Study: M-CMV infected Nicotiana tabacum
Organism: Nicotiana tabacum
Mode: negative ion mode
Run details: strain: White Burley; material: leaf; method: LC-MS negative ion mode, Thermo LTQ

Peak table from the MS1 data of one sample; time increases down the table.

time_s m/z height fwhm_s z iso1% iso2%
11 250.7 6.5e2 5 - - -
12 111.1 1.2e3 20 - - -
18 228.2 9.0e2 5 - - -
19 222.2 6.9e2 4 - - -
22 96.0 7.6e2 8 - - -
28 86.1 7.5e2 9 - - -
30 228.6 1.2e3 7 - - -
31 222.2 8.0e2 6 - - -
33 219.0 1.7e3 2 - - -
34 427.1 1.5e3 2 1 28 -
34 382.7 1.5e3 2 - - -
34 638.4 1.2e3 2 - - -
35 203.0 5.6e3 2 - - -
35 110.3 1.4e3 3 - - -
35 390.5 5.8e3 3 - - -
35 88.4 5.0e3 3 - - -
35 159.0 5.0e3 3 - - -
35 407.5 4.3e3 3 - - -
35 495.7 1.4e3 2 - - -
35 392.9 1.3e3 3 - - -
35 234.0 6.4e2 2 - - -
36 160.0 1.3e3 3 - - -
36 188.1 3.7e3 2 - - -
36 261.2 3.6e3 3 - - -
37 506.8 4.9e3 5 - - -
37 273.1 4.5e3 2 - - -
37 350.9 4.5e3 3 - - -
37 426.8 3.4e3 3 - - -
37 514.0 5.9e3 2 - - -
37 304.0 5.9e3 2 - - -
37 496.1 5.9e3 2 - - -
37 650.8 5.8e3 3 - - -
37 418.0 5.7e3 2 - - -
37 280.0 5.7e3 7 - - -
37 711.0 5.6e3 5 - - -
37 416.0 5.5e3 4 - - -
37 536.9 5.5e3 5 - - -
37 437.9 5.4e3 3 - - -
37 671.2 5.4e3 4 - - -
37 423.0 5.4e3 2 - - -
